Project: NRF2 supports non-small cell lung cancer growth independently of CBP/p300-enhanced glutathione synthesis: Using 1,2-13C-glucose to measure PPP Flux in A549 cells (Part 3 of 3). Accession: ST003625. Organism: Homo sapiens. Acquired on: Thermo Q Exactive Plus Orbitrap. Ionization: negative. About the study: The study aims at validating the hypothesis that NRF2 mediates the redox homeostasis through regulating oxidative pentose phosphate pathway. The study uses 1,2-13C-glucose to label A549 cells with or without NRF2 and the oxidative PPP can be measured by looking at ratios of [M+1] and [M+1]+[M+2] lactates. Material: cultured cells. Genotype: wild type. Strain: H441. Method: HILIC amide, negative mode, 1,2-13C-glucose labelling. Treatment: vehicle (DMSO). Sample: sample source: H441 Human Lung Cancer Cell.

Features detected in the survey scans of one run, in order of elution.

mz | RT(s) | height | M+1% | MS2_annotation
168.989 | 203 | 7.6e6 | - |
91.030 | 204 | 1.6e8 | 3 |
91.030 | 204 | 1.7e8 | - |
164.071 | 205 | 1.9e7 | 10 |
89.023 | 205 | 3.3e8 | - |
91.030 | 205 | 1.9e8 | - |
90.027 | 206 | 1.8e7 | - |
112.984 | 206 | 8.1e6 | - |
91.030 | 207 | 2.3e8 | - |
112.984 | 207 | 8.5e6 | - |
130.086 | 207 | 3.3e7 | 7 |
89.023 | 207 | 3.7e8 | 6 |
201.038 | 207 | 2.4e7 | - |
91.030 | 208 | 2.3e8 | 0 |
90.027 | 208 | 2.1e7 | 9 |
203.044 | 208 | 2.9e7 | 8 |
92.033 | 208 | 7.2e6 | - |
157.011 | 208 | 6.6e6 | - |
269.088 | 210 | 6.9e6 | 12 |
205.051 | 210 | 8.4e6 | - |
271.095 | 210 | 7.3e6 | 11 |
89.023 | 210 | 2.9e8 | - |
112.985 | 211 | 1.4e7 | 2 |
172.985 | 212 | 8.8e6 | 7 |
174.992 | 212 | 5.2e6 | 5 |
128.958 | 213 | 1.9e8 | 2 |
296.882 | 213 | 3.5e7 | 5 |
142.974 | 213 | 2.2e7 | 3 |
380.844 | 213 | 2.1e7 | 6 |
212.920 | 213 | 1.2e7 | 4 |
310.898 | 213 | 1.0e7 | 7 |
464.805 | 213 | 9.7e6 | 7 |
394.859 | 213 | 9.7e6 | 7 |
548.767 | 213 | 6.9e6 | 9 |
478.821 | 213 | 5.5e6 | 10 |
91.030 | 214 | 4.1e7 | - |
91.030 | 215 | 4.1e7 | - |
89.023 | 216 | 6.5e7 | 6 |
91.030 | 217 | 3.8e7 | - |
130.086 | 218 | 1.8e7 | 6 |
218.103 | 218 | 1.0e7 | 10 |
89.023 | 218 | 5.0e7 | 6 |
248.973 | 219 | 3.5e7 | 2 |
130.050 | 220 | 8.4e6 | 7 |
91.030 | 220 | 3.5e7 | - |
89.023 | 221 | 5.1e7 | 0 |
179.055 | 221 | 7.0e6 | 9 |
160.061 | 222 | 1.1e7 | 7 |
89.023 | 223 | 3.1e7 | - |
91.030 | 223 | 1.7e7 | - |
89.023 | 225 | 2.2e7 | - |
146.045 | 225 | 5.7e7 | 6 |
89.023 | 226 | 2.0e7 | - |
142.974 | 226 | 7.6e6 | 4 |
148.043 | 227 | 6.9e6 | 4 |
60.016 | 227 | 5.8e6 | - |
89.023 | 227 | 1.7e7 | - |
60.016 | 228 | 6.3e6 | - |
134.046 | 228 | 8.8e6 | 7 |
127.000 | 228 | 1.2e7 | 4 |
60.016 | 228 | 6.2e6 | - |
60.016 | 229 | 7.4e6 | - |
279.060 | 230 | 7.1e6 | 13 |
128.034 | 230 | 1.0e8 | - |
141.016 | 230 | 2.0e7 | 4 |
310.115 | 230 | 6.4e6 | - |
271.004 | 232 | 6.7e6 | - |
124.006 | 232 | 1.1e9 | 0 |
249.022 | 232 | 6.9e7 | 4 |
79.956 | 232 | 1.6e7 | - |
125.006 | 232 | 8.3e6 | 4 |
499.052 | 232 | 7.1e6 | 11 |
125.010 | 232 | 2.4e7 | - |
60.016 | 232 | 5.8e6 | - |
306.078 | 233 | 1.2e7 | 7 |
286.978 | 233 | 2.4e7 | 4 |
126.011 | 233 | 5.2e6 | - |
116.071 | 234 | 2.9e7 | 5 |
181.062 | 234 | 2.3e7 | 4 |
91.030 | 234 | 1.2e7 | - |
180.066 | 234 | 1.0e7 | - |
298.142 | 234 | 9.9e6 | - |
60.016 | 234 | 9.8e6 | - |
119.034 | 234 | 5.5e6 | 8 |
181.071 | 234 | 1.8e7 | 6 |
186.099 | 234 | 9.4e6 | 7 |
221.984 | 234 | 7.6e6 | 4 |
115.030 | 234 | 7.1e6 | - |
183.078 | 234 | 5.6e6 | 4 |
60.016 | 234 | 1.1e7 | - |
128.959 | 236 | 1.3e7 | 3 |
144.972 | 236 | 6.2e6 | - |
114.055 | 237 | 4.6e7 | 7 |
212.033 | 237 | 1.4e7 | 9 |
156.990 | 237 | 2.8e8 | 5 |
142.974 | 237 | 9.3e7 | 3 |
352.945 | 237 | 3.4e7 | 9 |
450.922 | 237 | 2.1e7 | 12 |
338.929 | 237 | 1.7e7 | 8 |
436.907 | 237 | 1.2e7 | 9 |
548.900 | 237 | 7.5e6 | - |
240.952 | 237 | 5.7e6 | 8 |
254.968 | 238 | 1.5e7 | - |
534.884 | 238 | 5.1e6 | - |
60.016 | 238 | 1.1e7 | - |
60.016 | 241 | 1.1e7 | - |
89.023 | 241 | 6.1e6 | - |
60.016 | 242 | 1.1e7 | - |
89.023 | 243 | 7.2e6 | - |
134.046 | 244 | 6.5e6 | 6 |
60.016 | 244 | 9.6e6 | - |
60.016 | 245 | 1.1e7 | - |
89.023 | 245 | 8.2e6 | - |
60.016 | 246 | 1.0e7 | 1 |
135.029 | 247 | 9.3e7 | 0 |
248.973 | 247 | 2.7e7 | - |
136.032 | 247 | 8.9e6 | 9 |
89.023 | 247 | 7.6e6 | - |
60.016 | 248 | 1.1e7 | 1 |
156.990 | 250 | 1.2e8 | 5 |
142.974 | 250 | 3.0e7 | 3 |
60.016 | 250 | 1.1e7 | - |
352.945 | 250 | 5.4e6 | 11 |
336.971 | 250 | 8.4e6 | 7 |
418.974 | 251 | 8.0e6 | 10 |
238.994 | 251 | 7.5e6 | 7 |
320.997 | 251 | 2.7e7 | 9 |
306.982 | 251 | 7.5e6 | 9 |
403.000 | 251 | 2.8e7 | 11 |
388.985 | 251 | 9.5e6 | 10 |
112.984 | 251 | 7.9e6 | - |
470.988 | 251 | 7.0e6 | 14 |
127.000 | 252 | 1.2e8 | 3 |
485.003 | 252 | 2.1e7 | 13 |
567.007 | 252 | 1.5e7 | 18 |
552.991 | 252 | 6.0e6 | 12 |
245.043 | 252 | 5.8e6 | - |
649.010 | 253 | 9.5e6 | 15 |
140.962 | 253 | 5.5e6 | - |
374.014 | 253 | 5.3e6 | - |
141.010 | 253 | 6.6e6 | - |
373.011 | 254 | 5.4e7 | - |
291.008 | 254 | 5.0e7 | - |
209.004 | 254 | 1.8e7 | 7 |
358.995 | 254 | 6.9e6 | 14 |
141.069 | 254 | 6.0e6 | 6 |
440.998 | 254 | 5.3e6 | 13 |
455.014 | 254 | 4.1e7 | 14 |
537.017 | 254 | 2.7e7 | 18 |
619.020 | 254 | 1.5e7 | - |
190.015 | 254 | 1.4e7 | - |
701.024 | 254 | 7.7e6 | 21 |
141.010 | 254 | 6.6e6 | - |
108.011 | 254 | 5.2e6 | - |
354.022 | 254 | 6.1e6 | - |
436.025 | 254 | 5.9e6 | 11 |
88.039 | 256 | 1.6e7 | - |
416.053 | 256 | 9.6e6 | 17 |
170.043 | 256 | 2.8e7 | 7 |
334.050 | 256 | 8.4e6 | 15 |
172.049 | 256 | 8.4e6 | 5 |
498.056 | 256 | 7.0e6 | 20 |
580.059 | 256 | 5.4e6 | 17 |
470.033 | 257 | 2.5e7 | 24 |
141.010 | 257 | 7.1e6 | - |
140.961 | 257 | 6.2e6 | - |
551.033 | 258 | 1.1e8 | 17 |
633.036 | 258 | 5.6e7 | - |
715.039 | 258 | 2.7e7 | - |
797.043 | 258 | 6.2e6 | 26 |
61.227 | 258 | 6.1e6 | - |
388.030 | 259 | 3.0e7 | - |
141.021 | 260 | 6.1e6 | - |
305.023 | 260 | 2.7e8 | - |
387.026 | 260 | 2.7e8 | - |
469.029 | 260 | 1.8e8 | - |
61.227 | 260 | 6.0e6 | - |
389.031 | 260 | 7.2e6 | - |
141.071 | 260 | 5.8e6 | - |
141.022 | 261 | 7.5e6 | - |
140.962 | 262 | 6.3e6 | - |
223.020 | 262 | 1.3e8 | - |
200.053 | 262 | 9.0e6 | 6 |
61.227 | 262 | 5.7e6 | - |
716.043 | 262 | 5.6e6 | - |
634.039 | 263 | 1.1e7 | - |
141.069 | 263 | 5.3e6 | - |
170.043 | 264 | 6.3e6 | - |
156.027 | 265 | 1.6e7 | 5 |
74.023 | 265 | 5.5e6 | - |
402.037 | 265 | 8.8e6 | 11 |
484.040 | 265 | 7.3e6 | 13 |
320.034 | 265 | 7.5e6 | 11 |
224.023 | 266 | 8.7e6 | - |
306.027 | 267 | 2.5e7 | - |
142.019 | 267 | 3.8e7 | - |
216.099 | 268 | 2.1e7 | 8 |
298.102 | 268 | 1.2e7 | 12 |
141.070 | 268 | 6.7e6 | - |
242.080 | 269 | 7.3e6 | 12 |
316.117 | 269 | 1.5e7 | 13 |
398.120 | 269 | 8.5e6 | 16 |
480.123 | 269 | 7.0e6 | 16 |
562.126 | 269 | 5.7e6 | 22 |
141.016 | 270 | 8.8e8 | 4 |
227.065 | 270 | 8.5e6 | - |
145.061 | 270 | 6.6e6 | 8 |
140.961 | 271 | 6.3e6 | - |
186.038 | 272 | 9.0e6 | 7 |
213.049 | 273 | 8.6e6 | - |
141.011 | 273 | 7.0e6 | - |
131.045 | 273 | 6.7e6 | 5 |
306.077 | 274 | 3.1e7 | 12 |
328.059 | 274 | 2.7e7 | 12 |
410.062 | 274 | 2.4e7 | 12 |
432.044 | 274 | 1.9e7 | 13 |
350.041 | 274 | 1.4e7 | 12 |
514.047 | 274 | 1.3e7 | 17 |
296.052 | 274 | 1.0e7 | 12 |
596.050 | 274 | 7.5e6 | 18 |
131.045 | 274 | 5.8e6 | - |
168.027 | 274 | 2.7e7 | 9 |
214.048 | 274 | 2.2e7 | 6 |
414.037 | 274 | 1.6e7 | 18 |
228.049 | 274 | 1.3e7 | 12 |
496.041 | 274 | 1.1e7 | 20 |
146.045 | 274 | 6.4e7 | 10 |
250.031 | 274 | 3.1e7 | 9 |
332.034 | 274 | 2.0e7 | 13 |
578.044 | 275 | 9.0e6 | 19 |
141.010 | 276 | 6.8e6 | - |
141.070 | 276 | 6.2e6 | 6 |
179.055 | 278 | 2.6e8 | 8 |
239.077 | 278 | 1.8e8 | 9 |
225.061 | 278 | 1.6e7 | 9 |
161.045 | 278 | 8.9e6 | 8 |
141.010 | 279 | 7.3e6 | - |
96.968 | 279 | 1.3e8 | - |
528.967 | 279 | 1.3e7 | 12 |
610.970 | 279 | 6.1e6 | 13 |
140.961 | 279 | 6.0e6 | - |
588.905 | 280 | 5.8e6 | - |
78.958 | 280 | 6.3e7 | - |
248.973 | 280 | 9.0e6 | - |
96.968 | 281 | 3.3e8 | 0 |
60.016 | 281 | 8.1e6 | - |
402.917 | 281 | 7.5e6 | - |
78.958 | 281 | 8.8e7 | - |
298.932 | 281 | 2.1e7 | - |
380.851 | 281 | 1.3e7 | - |
462.855 | 281 | 1.3e7 | - |
380.935 | 281 | 6.8e6 | - |
178.972 | 281 | 1.2e8 | 3 |
216.928 | 281 | 4.5e7 | - |
194.946 | 281 | 2.1e7 | - |
478.828 | 281 | 2.0e7 | 2 |
336.888 | 281 | 1.8e7 | - |
500.810 | 281 | 1.7e7 | 3 |
358.870 | 281 | 1.7e7 | - |
456.847 | 281 | 1.7e7 | - |
320.914 | 281 | 1.5e7 | - |
260.892 | 281 | 1.5e7 | - |
198.917 | 281 | 1.4e7 | - |
176.935 | 281 | 1.4e7 | - |
522.792 | 281 | 1.1e7 | - |
238.910 | 281 | 1.1e7 | - |
620.769 | 281 | 8.3e6 | 3 |
598.788 | 281 | 8.2e6 | - |
576.805 | 281 | 7.6e6 | - |
451.822 | 281 | 7.3e6 | 7 |
314.906 | 281 | 6.1e6 | - |
440.831 | 281 | 5.5e6 | - |
489.819 | 281 | 5.3e6 | - |
260.976 | 282 | 4.1e7 | - |
164.956 | 282 | 1.3e7 | - |
440.873 | 282 | 1.0e7 | 4 |
642.752 | 282 | 5.4e6 | - |
96.968 | 282 | 3.3e8 | 0 |
462.813 | 282 | 5.6e6 | 10 |
342.896 | 282 | 2.2e7 | - |
484.837 | 282 | 1.0e7 | - |
200.954 | 282 | 9.4e6 | - |
424.899 | 283 | 1.5e7 | - |
282.958 | 283 | 5.8e7 | - |
506.902 | 283 | 1.0e7 | 7 |
364.961 | 283 | 4.0e7 | - |
268.942 | 283 | 9.0e6 | - |
350.945 | 283 | 6.3e6 | 11 |
588.905 | 283 | 5.3e6 | 12 |
141.070 | 283 | 5.2e6 | - |
446.964 | 283 | 2.3e7 | 10 |
528.967 | 283 | 1.3e7 | 11 |
305.023 | 284 | 1.5e8 | 9 |
387.026 | 284 | 1.2e8 | 11 |
469.029 | 284 | 5.9e7 | 14 |
551.033 | 284 | 3.0e7 | 19 |
291.008 | 284 | 2.0e7 | 10 |
373.011 | 284 | 1.9e7 | 11 |
633.036 | 284 | 1.3e7 | 17 |
455.014 | 284 | 1.0e7 | 14 |
610.970 | 284 | 5.9e6 | 17 |
141.010 | 284 | 5.7e6 | - |
141.011 | 284 | 5.1e6 | - |
223.020 | 284 | 8.9e7 | 7 |
142.019 | 284 | 3.1e7 | - |
209.004 | 284 | 8.9e6 | 6 |
125.042 | 284 | 7.0e6 | - |
537.017 | 284 | 5.6e6 | 17 |
140.962 | 284 | 5.1e6 | - |
715.040 | 284 | 5.1e6 | 22 |
289.049 | 285 | 5.4e6 | 9 |
60.016 | 285 | 1.3e7 | - |
96.968 | 285 | 1.1e8 | - |
125.042 | 285 | 1.3e7 | 4 |
154.061 | 285 | 1.8e7 | - |
628.057 | 286 | 3.9e7 | 38 |
302.534 | 286 | 3.0e7 | 37 |
630.063 | 286 | 1.8e7 | 53 |
303.537 | 286 | 1.4e7 | 47 |
60.016 | 286 | 1.2e7 | - |
197.057 | 286 | 1.1e7 | 8 |
377.114 | 286 | 9.7e6 | 16 |
379.121 | 286 | 9.2e6 | 13 |
632.070 | 286 | 8.5e6 | 47 |
304.540 | 286 | 7.2e6 | 54 |
216.928 | 286 | 1.2e7 | - |
606.075 | 286 | 8.3e7 | 31 |
608.081 | 286 | 3.5e7 | 51 |
194.946 | 286 | 2.2e7 | - |
610.088 | 286 | 1.9e7 | 48 |
176.935 | 286 | 1.6e7 | - |
612.095 | 286 | 7.1e6 | 39 |
96.968 | 287 | 1.5e8 | 0 |
78.958 | 287 | 4.3e7 | - |
174.946 | 287 | 1.3e7 | - |
60.016 | 287 | 1.2e7 | - |
540.054 | 288 | 5.5e6 | - |
300.049 | 288 | 8.3e6 | 12 |
60.016 | 288 | 1.2e7 | - |
317.099 | 288 | 1.0e7 | 13 |
112.936 | 289 | 1.7e7 | - |
96.968 | 289 | 9.1e7 | - |
60.016 | 289 | 1.2e7 | - |
60.016 | 290 | 1.2e7 | - |
196.894 | 290 | 6.6e6 | - |
134.017 | 290 | 5.1e6 | - |
248.973 | 290 | 1.9e7 | - |
154.974 | 291 | 1.6e7 | 5 |
156.981 | 291 | 1.4e7 | - |
127.000 | 291 | 6.4e6 | - |
133.013 | 291 | 8.1e7 | 8 |
60.016 | 291 | 1.3e7 | - |
333.060 | 292 | 1.8e7 | 10 |
96.959 | 292 | 1.1e7 | - |
184.985 | 292 | 7.4e6 | 7 | C3H6O7P-
186.992 | 292 | 6.2e6 | 3 |
78.958 | 292 | 3.2e7 | - |
166.974 | 292 | 1.5e7 | 6 |
168.981 | 292 | 1.2e7 | 2 |
60.016 | 293 | 1.3e7 | - |
264.943 | 293 | 1.8e7 | 6 |
266.949 | 293 | 1.4e7 | 3 |
567.055 | 293 | 1.0e7 | - |
176.926 | 293 | 8.0e6 | - |
568.058 | 293 | 6.3e6 | - |
96.959 | 293 | 2.0e8 | 0 |
194.927 | 294 | 5.0e7 | 0 |
60.016 | 294 | 1.3e7 | - |
134.017 | 294 | 7.4e6 | - |
78.958 | 294 | 1.7e7 | - |
96.968 | 295 | 3.8e7 | - |
168.042 | 296 | 6.2e6 | 4 |
60.016 | 296 | 1.3e7 | - |
154.027 | 296 | 1.0e7 | 3 |
134.017 | 296 | 9.8e6 | - |
354.062 | 296 | 6.4e6 | 12 |
96.968 | 298 | 3.1e7 | - |
127.000 | 298 | 5.2e6 | - |
60.016 | 299 | 1.3e7 | - |
134.017 | 299 | 9.9e6 | - |
60.016 | 299 | 1.2e7 | 2 |
140.011 | 300 | 1.0e7 | - |
265.043 | 301 | 6.1e7 | 0 |
96.968 | 301 | 2.5e7 | - |
60.016 | 301 | 1.4e7 | - |
531.093 | 301 | 5.6e6 | - |
88.987 | 301 | 8.9e6 | - |
60.016 | 303 | 1.2e7 | 2 |
88.987 | 303 | 9.7e6 | - |
247.057 | 303 | 6.8e6 | 12 |
60.016 | 304 | 1.2e7 | 2 |
78.958 | 304 | 1.7e7 | - |
115.003 | 304 | 1.7e7 | - |
133.013 | 305 | 2.2e8 | 9 |
78.958 | 305 | 1.6e7 | - |
228.064 | 305 | 2.1e7 | 7 |
242.080 | 305 | 1.6e8 | 8 |
168.042 | 305 | 1.3e8 | 4 |
425.146 | 305 | 9.9e6 | 13 |
280.036 | 305 | 6.4e6 | - |
